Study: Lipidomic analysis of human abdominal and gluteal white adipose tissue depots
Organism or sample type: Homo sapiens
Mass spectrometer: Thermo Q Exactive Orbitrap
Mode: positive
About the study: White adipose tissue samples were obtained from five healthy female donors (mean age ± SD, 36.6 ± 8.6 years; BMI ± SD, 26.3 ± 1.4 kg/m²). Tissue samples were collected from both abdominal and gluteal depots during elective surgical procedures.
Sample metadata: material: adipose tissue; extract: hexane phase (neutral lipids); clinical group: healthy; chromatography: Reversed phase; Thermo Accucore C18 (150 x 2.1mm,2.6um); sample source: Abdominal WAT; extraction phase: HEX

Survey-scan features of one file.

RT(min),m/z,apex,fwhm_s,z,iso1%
1.43,284.9084,6.5e4,133,-,-
1.43,586.5421,5.1e4,101,-,-
1.43,255.9447,4.6e4,69,-,-
1.43,516.3549,4.0e4,29,-,-
1.43,531.4097,3.9e4,32,-,-
1.43,598.5063,3.3e4,32,-,-
1.48,337.2377,4.4e5,11,-,-
1.48,281.1753,4.3e5,11,-,-
1.48,350.8931,1.7e5,104,-,-
1.48,361.1996,9.0e4,13,-,-
1.48,408.8517,7.5e4,117,-,-
1.48,797.7434,7.5e4,200,-,-
1.48,338.8494,5.9e4,19,-,-
1.48,286.9492,5.6e4,136,-,-
1.48,262.9264,5.3e4,61,-,-
1.48,891.7852,4.9e4,128,-,-
1.48,329.2520,4.6e4,21,-,-
1.48,780.6717,4.5e4,69,-,-
1.48,319.2255,4.5e4,93,-,-
1.48,866.7800,4.4e4,64,-,-
1.48,624.9456,4.3e4,27,-,-
1.48,420.8250,4.1e4,42,-,-
1.48,413.2674,3.9e4,27,-,-
1.48,339.2530,3.8e4,16,-,-
1.48,388.3064,3.8e4,50,-,-
1.52,339.2172,3.6e5,11,-,-
1.52,337.2014,3.1e5,13,-,-
1.52,284.8502,1.0e5,109,-,-
1.52,368.8230,9.2e4,131,-,-
1.52,280.8908,8.0e4,224,-,-
1.52,295.8840,7.3e4,211,-,-
1.52,340.8641,6.4e4,99,-,-
1.52,319.8802,6.2e4,72,-,-
1.52,440.3187,6.0e4,29,-,-
1.52,323.9322,5.8e4,53,-,-
1.52,792.7091,5.4e4,125,-,-
1.52,294.8678,5.4e4,69,-,-
1.52,261.2219,5.2e4,130,-,-
1.52,336.8524,5.1e4,64,-,-
1.52,792.6723,4.6e4,133,-,-
1.52,425.8420,4.6e4,16,-,-
1.52,419.2482,4.6e4,74,-,-
1.52,865.7699,4.5e4,43,-,-
1.52,352.8374,3.6e4,56,-,-
1.56,293.1754,1.0e6,11,1,18
1.56,338.2331,3.0e5,8,-,-
1.56,382.2594,1.7e5,8,-,-
1.56,354.2279,1.2e5,13,-,-
1.56,281.2116,7.1e4,197,-,-
1.56,549.3811,4.8e4,85,-,-
1.56,404.8394,4.1e4,35,-,-
1.56,765.6456,4.0e4,27,-,-
1.56,396.3676,3.4e4,19,-,-
1.61,312.2539,6.5e5,11,-,-
1.61,289.1781,2.0e5,11,-,-
1.61,329.2328,9.7e4,16,-,-
1.61,385.8129,6.6e4,104,-,-
1.61,346.2592,5.9e4,13,-,-
1.61,435.8712,4.6e4,74,-,-
1.61,279.0940,3.7e4,29,-,-
1.61,313.2015,3.4e4,16,-,-
1.61,818.5773,3.1e4,35,-,-
1.65,358.2018,9.5e5,11,1,22
1.65,313.1440,8.7e5,11,1,23
1.65,335.1259,8.5e5,11,1,20
1.65,302.3059,5.1e5,11,-,-
1.65,351.1000,4.9e5,11,-,-
1.65,372.2747,6.8e4,16,-,-
1.70,269.2480,2.6e5,13,-,-
1.74,270.2150,7.3e4,208,-,-
1.74,684.5758,3.4e4,11,-,-
1.79,267.1726,7.4e5,13,-,-
1.79,464.2867,1.7e5,11,-,-
1.79,296.2590,3.1e4,24,-,-
1.83,324.2175,1.5e6,11,-,-
1.83,317.1156,6.8e5,11,-,-
1.83,486.8686,6.1e4,125,-,-
1.83,340.2849,3.9e4,45,-,-
1.83,367.8834,3.7e4,37,-,-
1.87,444.3099,4.3e5,11,-,-
1.87,418.8808,9.4e4,144,-,-
1.87,297.0831,5.7e4,35,-,-
1.92,273.1855,1.1e5,13,-,-
1.92,336.1961,1.0e5,19,-,-
1.92,391.8301,4.1e4,53,-,-
1.96,386.2903,7.3e4,11,-,-
1.96,732.5492,7.1e4,13,-,-
1.96,257.1752,4.5e4,24,-,-
2.01,362.8663,1.3e5,355,-,-
2.01,688.5226,1.1e5,16,-,-
2.01,400.3065,6.1e4,24,-,-
2.01,425.8419,4.3e4,21,-,-
2.05,444.3326,8.8e4,24,-,-
2.05,514.8796,5.1e4,32,-,-
2.10,644.4958,1.9e5,16,1,35
2.10,722.5066,1.1e5,16,-,-
2.10,275.2010,3.8e4,51,-,-
2.10,289.2744,3.6e4,35,-,-
2.14,600.4691,2.9e5,16,1,36
2.14,678.4803,2.0e5,19,1,36
